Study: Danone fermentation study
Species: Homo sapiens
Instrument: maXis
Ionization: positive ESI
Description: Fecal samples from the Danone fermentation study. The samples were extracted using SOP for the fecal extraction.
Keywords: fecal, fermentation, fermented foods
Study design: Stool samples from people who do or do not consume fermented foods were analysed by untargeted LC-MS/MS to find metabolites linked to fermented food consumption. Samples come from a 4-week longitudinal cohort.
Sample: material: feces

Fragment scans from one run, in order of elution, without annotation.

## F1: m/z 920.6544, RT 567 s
<peaks>
(87.0456 420)
(101.0947 219)
(115.0739 259)
(117.0891 761)
(118.0956 182)
(157.1193 278)
(175.1327 999)
(233.1756 507)
(244.1687 360)
(273.1919 275)
(302.7082 333)
(447.3031 243)
(621.4193 219)
(677.9761 542)
(679.4703 259)
(789.9824 354)
(793.5340 214)
(795.5529 322)
(853.5816 217)
(916.6173 272)
(917.1161 264)
(917.6268 542)
</peaks>

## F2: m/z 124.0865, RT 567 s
<peaks>
(116.9749 24)
(124.0873 999)
</peaks>

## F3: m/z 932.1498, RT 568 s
<peaks>
(87.0444 28)
(117.0900 43)
(175.1286 18)
(233.1732 18)
(261.1682 21)
(447.2863 17)
(622.4186 23)
(679.4602 25)
(737.4998 28)
(795.5316 26)
(796.5434 18)
(844.0559 28)
(853.6038 20)
(920.6527 19)
(928.1583 17)
(928.6690 28)
(929.1687 199)
(929.6697 178)
(930.1742 67)
(930.2652 20)
(930.6414 294)
(932.1440 999)
</peaks>

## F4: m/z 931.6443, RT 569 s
<peaks>
(117.0882 28)
(175.1329 22)
(233.1699 11)
(244.1696 15)
(389.2527 17)
(447.2860 13)
(505.3278 15)
(506.3342 11)
(563.3764 23)
(621.4179 18)
(677.4622 11)
(679.4464 13)
(737.5120 14)
(795.5380 22)
(853.5834 16)
(911.6262 15)
(927.6845 14)
(928.1662 19)
(928.6609 35)
(929.1637 168)
(929.6716 172)
(931.6437 999)
</peaks>

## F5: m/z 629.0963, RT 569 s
<peaks>
(81.0310 47)
(99.0786 26)
(115.0746 48)
(117.0897 73)
(157.1221 42)
(175.1310 38)
(186.1234 69)
(190.9053 33)
(215.1479 63)
(233.1723 38)
(244.1644 39)
(247.8317 35)
(248.1607 38)
(325.2245 34)
(389.2522 59)
(403.2864 30)
(409.2788 30)
(447.2909 81)
(564.3755 31)
(583.8925 30)
(621.4207 41)
(629.0926 999)
</peaks>

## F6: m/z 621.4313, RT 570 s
<peaks>
(81.0306 278)
(117.0915 285)
(175.1326 296)
(186.1250 278)
(215.1506 351)
(233.1806 163)
(267.1826 186)
(305.8697 186)
(313.2024 188)
(380.2462 163)
(389.2399 248)
(437.2830 181)
(438.2907 218)
(447.2884 250)
(467.3076 241)
(487.3210 181)
(505.3398 220)
(563.3694 184)
(618.4022 165)
(618.7446 237)
(619.0862 198)
(619.3652 999)
</peaks>

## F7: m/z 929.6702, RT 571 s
<peaks>
(87.0440 83)
(99.0785 91)
(117.0918 110)
(175.1330 139)
(233.1747 102)
(331.2074 84)
(371.2414 81)
(389.2526 126)
(447.2893 112)
(505.3377 193)
(563.3882 94)
(564.3809 120)
(621.4198 238)
(679.4636 170)
(737.5038 139)
(795.5446 114)
(853.6000 101)
(911.6221 104)
(926.6886 99)
(927.1767 108)
(928.1694 151)
(929.6694 999)
</peaks>

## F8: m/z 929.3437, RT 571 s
<peaks>
(87.0592 47)
(115.0963 59)
(117.1122 91)
(157.1499 60)
(175.1667 79)
(233.2199 84)
(302.2655 50)
(331.2691 47)
(389.3284 89)
(447.3738 107)
(505.4332 137)
(506.4355 60)
(563.4822 119)
(621.5358 133)
(679.5917 160)
(737.6439 73)
(795.6876 86)
(853.7507 92)
(921.3388 76)
(926.8642 120)
(927.3748 70)
(929.3430 999)
</peaks>

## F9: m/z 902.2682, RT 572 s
<peaks>
(87.0611 145)
(115.0980 23)
(157.1528 36)
(175.1675 24)
(203.1651 32)
(233.2215 22)
(475.3830 23)
(765.6491 25)
(841.7708 25)
(842.0956 45)
(842.7303 36)
(850.2306 27)
(878.7648 94)
(879.2635 129)
(879.7623 82)
(899.1230 25)
(899.2903 301)
(899.4497 52)
(899.7927 200)
(900.2998 158)
(900.6243 24)
(902.2689 999)
</peaks>

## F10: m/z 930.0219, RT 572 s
<peaks>
(117.1342 89)
(175.1986 92)
(186.1947 73)
(233.2646 72)
(389.3981 56)
(447.4664 75)
(505.5261 87)
(506.5277 48)
(563.5863 104)
(621.6531 107)
(622.6613 59)
(679.7174 155)
(737.7817 102)
(738.7913 46)
(795.8463 88)
(853.9022 70)
(911.9628 46)
(927.0540 97)
(927.5416 89)
(928.0427 73)
(928.5054 90)
(930.0223 999)
</peaks>

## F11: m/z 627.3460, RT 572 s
<peaks>
(87.0760 404)
(117.1340 627)
(175.2010 391)
(190.9737 372)
(215.2268 511)
(228.9027 427)
(244.2598 695)
(247.9250 682)
(267.2788 611)
(273.2883 546)
(273.7953 401)
(286.9628 437)
(305.9873 760)
(325.3454 398)
(331.3380 718)
(371.3767 430)
(389.3967 656)
(447.4684 453)
(496.5127 388)
(505.5281 676)
(563.5925 941)
(621.6526 999)
</peaks>

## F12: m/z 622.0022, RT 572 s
<peaks>
(81.0609 277)
(117.1350 765)
(157.1676 271)
(175.1983 267)
(186.1929 373)
(215.2278 315)
(233.2608 294)
(244.2615 351)
(267.2780 304)
(273.2905 425)
(371.3788 254)
(380.3919 329)
(389.4018 350)
(409.4220 577)
(438.4550 427)
(447.4637 451)
(467.4897 401)
(467.9888 330)
(505.5231 440)
(563.5961 327)
(618.9774 442)
(619.6024 999)
</peaks>

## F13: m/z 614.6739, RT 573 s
<peaks>
(81.0602 157)
(87.0748 182)
(99.1170 252)
(108.1263 577)
(117.1355 999)
(137.1601 236)
(157.1816 254)
(159.1991 242)
(166.1910 331)
(175.1975 333)
(186.1972 208)
(195.8783 161)
(215.2230 166)
(233.2621 426)
(244.2582 228)
(273.2929 218)
(291.3306 248)
(389.3899 157)
(447.4616 325)
(563.5859 198)
(611.6177 216)
(612.1149 186)
</peaks>

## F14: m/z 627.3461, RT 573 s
<peaks>
(81.0613 406)
(99.1169 664)
(108.1241 410)
(117.1357 647)
(175.1992 662)
(186.1956 824)
(215.2245 514)
(244.2583 496)
(247.9257 462)
(267.2795 999)
(273.2950 807)
(302.3204 427)
(305.9874 835)
(344.6961 384)
(389.3993 358)
(438.4571 457)
(438.9521 444)
(447.4645 667)
(505.5307 416)
(563.5864 436)
(621.6577 878)
(627.3414 380)
</peaks>

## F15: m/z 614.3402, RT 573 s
<peaks>
(81.0605 239)
(87.0785 215)
(99.1177 344)
(101.1374 226)
(108.1276 366)
(115.1172 297)
(117.1349 999)
(137.1597 729)
(157.1811 498)
(166.1882 534)
(175.2001 561)
(186.1957 297)
(195.8754 256)
(215.2304 201)
(233.2612 465)
(273.2935 237)
(389.3971 537)
(398.9329 215)
(505.5341 311)
(563.5906 286)
(611.6187 314)
(612.1287 446)
</peaks>

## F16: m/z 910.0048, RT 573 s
<peaks>
(87.0768 307)
(99.1178 223)
(101.1348 267)
(115.1196 189)
(117.1348 434)
(157.1830 216)
(173.1802 96)
(175.2002 999)
(204.2314 123)
(233.2596 344)
(233.7672 117)
(262.2946 327)
(282.3196 98)
(291.3299 180)
(320.3604 103)
(385.3918 98)
(407.4428 125)
(425.4707 105)
(715.7791 96)
(906.9609 120)
(908.4614 103)
(910.0034 118)
</peaks>

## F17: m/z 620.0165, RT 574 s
<peaks>
(81.0614 892)
(99.1183 413)
(117.1349 999)
(175.2009 531)
(186.1977 676)
(215.2280 612)
(233.2604 421)
(247.9224 774)
(248.2598 637)
(267.2808 567)
(273.2879 401)
(302.3198 393)
(331.3370 362)
(380.3870 331)
(389.4000 497)
(409.4268 598)
(438.4572 559)
(447.4609 833)
(467.4830 544)
(467.9863 536)
(505.5258 564)
(563.5875 370)
</peaks>

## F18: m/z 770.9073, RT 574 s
<peaks>
(87.0771 150)
(117.1337 146)
(175.1994 70)
(186.1926 61)
(200.2002 54)
(244.2566 56)
(365.2755 63)
(368.4511 54)
(560.7570 65)
(572.7639 362)
(573.7546 84)
(575.7759 59)
(590.7732 517)
(591.7808 319)
(592.7777 55)
(609.7961 55)
(752.8848 999)
(753.9009 451)
(754.8979 76)
(767.8301 64)
(767.8621 61)
(768.8438 56)
</peaks>

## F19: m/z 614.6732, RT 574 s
<peaks>
(81.0603 295)
(87.0749 145)
(108.1270 590)
(117.1352 999)
(137.1588 370)
(175.1978 368)
(186.1960 241)
(195.8794 263)
(203.2044 168)
(215.2328 334)
(233.2623 286)
(244.2614 184)
(273.2827 152)
(291.3228 168)
(389.3900 229)
(447.4575 179)
(505.5229 234)
(563.5862 218)
(611.6217 352)
(612.1271 220)
(612.6430 307)
(613.1597 150)
</peaks>

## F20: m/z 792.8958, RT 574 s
<peaks>
(99.1182 26)
(101.1084 35)
(166.1629 49)
(173.1905 26)
(175.1972 25)
(190.9676 30)
(265.2415 31)
(349.3924 30)
(456.2294 26)
(482.4774 28)
(623.7410 26)
(629.0197 26)
(689.7230 54)
(691.7260 27)
(749.7899 33)
(758.3369 27)
(789.3579 55)
(789.8399 53)
(789.8754 53)
(790.3748 44)
(790.8765 29)
(792.9000 999)
</peaks>

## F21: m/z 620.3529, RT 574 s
<peaks>
(81.0614 272)
(99.1161 445)
(117.1351 666)
(175.1993 430)
(186.1964 338)
(215.2249 435)
(233.2601 321)
(244.2572 294)
(247.9226 999)
(267.2796 605)
(273.2946 377)
(331.3376 277)
(380.3878 579)
(389.3950 574)
(409.4224 635)
(438.4575 420)
(438.9523 387)
(447.4620 530)
(467.4861 323)
(467.9857 335)
(496.5239 321)
(505.5201 460)
</peaks>

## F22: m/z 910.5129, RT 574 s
<peaks>
(87.0755 308)
(99.1171 308)
(101.1336 338)
(108.1280 181)
(115.1157 165)
(117.1347 646)
(137.1584 246)
(157.1754 117)
(159.1954 145)
(166.1919 226)
(175.2009 999)
(176.2064 119)
(204.2339 117)
(217.2597 179)
(224.2542 183)
(233.2644 733)
(262.2947 332)
(291.3284 455)
(320.3626 137)
(349.3872 262)
(417.4014 129)
(893.9523 123)
</peaks>

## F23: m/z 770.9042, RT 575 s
<peaks>
(87.0762 331)
(117.1360 352)
(166.1537 93)
(175.1957 221)
(176.1999 85)
(203.2109 197)
(215.2330 245)
(233.2632 151)
(244.2583 88)
(273.2889 121)
(294.3247 83)
(337.2391 82)
(572.7572 370)
(573.7662 189)
(574.7629 90)
(590.7734 787)
(591.7776 537)
(609.7966 105)
(752.8914 999)
(753.8931 500)
(754.8962 168)
(767.8856 88)
</peaks>

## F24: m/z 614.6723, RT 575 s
<peaks>
(81.0619 556)
(87.0755 219)
(99.1174 261)
(101.1344 227)
(108.1268 811)
(117.1355 999)
(137.1577 433)
(157.1814 412)
(166.1927 334)
(175.1954 511)
(186.1925 477)
(195.8802 407)
(215.2332 376)
(233.2654 263)
(279.3019 222)
(389.3982 383)
(447.4768 248)
(505.5188 224)
(611.6229 595)
(612.1240 256)
(612.6313 292)
(613.1290 206)
</peaks>

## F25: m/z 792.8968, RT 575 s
<peaks>
(87.0783 91)
(99.1235 41)
(108.1257 39)
(157.1815 38)
(166.1611 47)
(175.1968 56)
(190.9743 130)
(213.2254 41)
(234.2642 39)
(309.8557 41)
(506.5427 59)
(624.7712 43)
(701.4778 41)
(747.7661 102)
(748.7764 40)
(788.8580 96)
(789.8345 61)
(790.1754 39)
(790.2997 46)
(790.7806 38)
(790.8882 51)
(792.8937 999)
</peaks>

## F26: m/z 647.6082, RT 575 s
<peaks>
(115.1165 43)
(117.1349 113)
(158.0620 47)
(165.9703 48)
(175.2082 37)
(186.1906 49)
(196.1817 35)
(227.2894 43)
(239.8915 43)
(255.0488 44)
(291.9489 39)
(337.1462 37)
(337.2314 999)
(338.2364 76)
(377.3777 40)
(519.5112 49)
(580.6227 36)
(592.6129 41)
(629.0106 40)
(645.2181 62)
(645.7233 96)
(647.6054 408)
</peaks>

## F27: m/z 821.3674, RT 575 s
<peaks>
(99.1183 79)
(115.1198 64)
(117.1343 111)
(157.1842 164)
(175.1966 169)
(206.2183 116)
(233.2579 117)
(262.3001 69)
(322.3458 67)
(337.2294 149)
(338.2355 65)
(429.4057 65)
(765.1669 93)
(765.4851 65)
(769.3365 70)
(798.3559 96)
(798.8540 119)
(817.9086 76)
(818.3900 244)
(818.8812 343)
(819.3890 122)
(821.3660 999)
</peaks>

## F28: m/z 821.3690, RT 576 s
<peaks>
(99.1176 117)
(101.1354 73)
(115.1177 42)
(117.1351 204)
(157.1800 77)
(175.1972 41)
(204.2293 52)
(215.2436 43)
(233.2628 80)
(264.2706 57)
(291.3219 69)
(765.1497 49)
(769.1473 41)
(797.8569 55)
(798.3284 43)
(798.3658 66)
(817.8719 49)
(818.3254 64)
(818.3846 301)
(818.8952 270)
(819.3895 256)
(821.3642 999)
</peaks>

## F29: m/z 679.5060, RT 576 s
<peaks>
(117.1315 24)
(167.1349 20)
(207.2065 22)
(337.2321 440)
(338.2357 100)
(339.2311 22)
(365.2186 28)
(365.2748 999)
(366.2767 224)
(367.2857 35)
(457.3489 21)
(513.4516 22)
(628.9932 36)
(631.6555 21)
(675.7028 55)
(676.7063 38)
(677.6628 217)
</peaks>

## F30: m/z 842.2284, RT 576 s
<peaks>
(233.2743 44)
(337.2339 106)
(338.2369 39)
(389.3977 41)
(409.4294 43)
(438.9720 57)
(467.4908 77)
(467.9921 39)
(525.5444 58)
(555.0853 49)
(677.7820 39)
(679.7146 50)
(719.7672 42)
(737.7850 42)
(758.3276 38)
(783.4520 50)
(783.8315 49)
(784.5032 54)
(820.8784 79)
(840.2444 227)
(840.5806 200)
(842.2376 999)
</peaks>
